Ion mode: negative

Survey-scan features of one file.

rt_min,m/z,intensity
4.26,646.065,8.7e1
4.26,1187.319,7.2e1
4.27,402.090,2.2e2
4.27,322.094,1.3e2
4.29,402.093,1.7e2
4.29,420.037,1.0e2
4.29,235.119,9.6e1
4.30,431.194,5.5e1
4.32,581.192,7.5e1
4.32,1359.351,5.9e1
4.34,436.075,4.2e2
4.34,623.166,9.2e1
4.34,267.091,4.8e1
4.36,943.333,4.9e1
4.36,591.168,1.0e2
4.36,739.208,1.0e2
4.37,753.223,5.9e2
4.40,475.172,1.1e2
4.40,480.100,4.8e1
4.41,402.091,2.1e2
4.41,697.204,4.8e1
4.44,329.140,5.6e1
4.46,813.317,8.5e1
4.46,797.326,7.0e1
4.47,797.316,7.9e1
4.51,543.066,5.6e1
4.52,480.063,1.3e3
4.52,575.983,1.8e2
4.52,547.012,7.0e1
4.52,557.023,5.6e1
4.52,477.047,3.9e3
4.52,446.043,1.3e3
4.52,447.051,9.5e2
4.52,479.061,8.6e2
4.52,509.060,1.5e2
4.52,955.143,9.8e1
4.52,1008.062,8.4e1
4.52,547.994,5.4e1
4.52,576.994,5.0e1
4.53,448.069,1.9e3
4.53,977.116,4.7e1
4.54,464.072,5.1e2
4.55,739.213,8.2e1
4.57,431.195,2.7e2
4.57,530.107,1.1e2
4.58,753.227,1.2e2
4.61,577.146,5.1e3
4.61,578.159,1.7e3
4.61,676.078,3.0e2
4.61,677.082,2.6e2
4.61,640.155,6.7e1
4.62,1155.339,1.3e2
4.62,630.070,5.7e1
4.62,645.143,5.7e1
4.65,267.073,8.8e1
4.65,137.009,4.6e1
4.66,565.193,2.7e2
4.66,385.117,2.1e2
4.68,620.123,5.0e1
4.69,521.203,2.1e2
4.69,359.154,7.4e1
4.70,607.161,5.7e1
4.71,781.296,6.7e1
4.79,533.167,1.4e2
4.79,341.121,6.8e2
4.79,594.098,3.0e2
4.82,753.228,9.5e1
4.88,395.010,8.1e1
4.89,505.136,8.5e1
4.89,193.051,5.3e1
4.90,703.112,5.7e2
4.90,649.180,1.4e2
4.90,702.126,1.3e2
4.90,309.103,9.9e1
4.90,207.030,5.8e1
4.90,741.069,5.5e1
4.90,371.065,5.0e1
4.90,223.039,2.3e3
4.90,732.061,2.3e3
4.90,339.071,1.4e3
4.90,164.043,8.9e2
4.90,224.064,8.3e2
4.90,679.149,8.2e2
4.90,208.035,5.0e2
4.90,179.070,4.5e2
4.90,730.055,4.2e2
4.90,438.997,3.9e2
4.90,731.060,3.8e2
4.90,115.002,3.8e2
4.90,223.416,3.3e2
4.90,340.079,2.7e2
4.90,517.136,2.1e2
4.90,149.024,1.8e2
4.90,225.062,1.8e2
4.90,165.052,1.6e2
4.90,223.513,1.4e2
4.90,717.092,1.3e2
4.90,1075.158,1.3e2
4.90,711.143,1.2e2
4.90,445.118,1.1e2
4.90,163.041,9.7e1
4.90,665.138,9.0e1
4.90,338.065,8.4e1
4.90,178.063,8.3e1
4.90,147.047,8.2e1
4.90,807.309,8.2e1
4.90,166.064,7.4e1
4.90,116.929,5.3e1
4.90,748.063,5.0e1
4.91,677.132,3.1e3
4.91,701.131,2.8e2
4.91,222.054,2.1e2
4.91,561.125,1.6e2
4.91,1071.145,1.4e2
4.91,728.066,1.2e2
4.91,1070.142,1.1e2
4.91,695.150,8.2e1
4.91,1041.183,6.4e1
4.91,1057.185,5.7e1
4.91,342.110,4.8e1
4.91,764.054,4.8e1
4.92,427.102,5.2e2
4.92,401.127,1.8e2
4.92,239.061,7.5e1
4.92,748.051,5.7e1
4.92,747.061,4.7e1
4.92,480.007,4.6e1
4.93,357.138,6.3e1
4.93,137.012,4.6e1
4.94,467.167,6.4e1
4.95,483.996,2.4e2
4.95,351.157,4.8e1
4.96,492.060,1.6e3
4.96,395.003,6.4e1
4.96,577.154,1.0e2
4.98,223.051,1.4e3
4.98,133.013,8.4e2
4.98,701.119,1.4e2
4.98,420.995,6.2e1
4.98,526.016,5.9e1
4.99,819.240,1.5e2
4.99,561.128,8.6e1
4.99,533.173,6.6e1
4.99,163.041,6.1e1
4.99,680.140,5.8e1
4.99,392.990,4.8e1
5.07,357.135,1.7e2
5.10,119.049,4.9e1
5.11,207.032,9.1e1
5.12,416.110,1.1e2
5.13,416.104,1.1e2
5.13,514.112,8.2e1
5.14,415.200,9.2e1
5.18,450.091,2.4e2
5.25,577.159,4.6e1
5.26,501.165,6.8e1
5.28,463.091,1.3e3
5.28,464.086,1.3e3
5.28,466.092,1.1e2
5.28,925.202,6.3e1
5.29,462.071,4.0e3
5.29,465.099,2.3e2
5.29,561.012,1.9e2
5.29,478.086,1.2e3
5.33,419.135,6.6e1
5.34,821.325,1.5e2
5.34,822.342,6.6e1
5.34,235.099,6.4e1
5.35,439.157,5.3e1
5.37,837.323,9.2e1
5.42,736.090,1.3e2
5.42,500.156,8.5e1
5.43,591.168,2.2e3
5.43,690.096,7.5e1
5.44,736.100,1.3e2
5.44,691.097,1.0e2
5.44,223.064,6.6e1
5.53,677.127,4.8e1
5.56,508.091,6.4e1
5.56,677.142,4.9e1
5.65,225.114,6.3e1
5.67,137.010,4.7e1
5.69,543.173,6.4e1
5.72,508.097,7.8e1
5.72,492.109,4.7e1
5.74,736.095,1.3e2
5.74,367.106,8.5e1
5.75,591.169,1.5e3
5.75,691.096,7.1e1
5.77,807.309,1.0e2
5.78,807.317,8.3e1
5.85,464.106,2.9e2
5.93,519.325,5.3e1
5.93,851.328,5.3e1
5.94,519.318,6.6e1
5.96,835.340,6.7e1
5.99,576.036,8.8e1
6.00,476.081,4.6e3
6.00,478.103,1.9e3
6.00,477.101,1.9e3
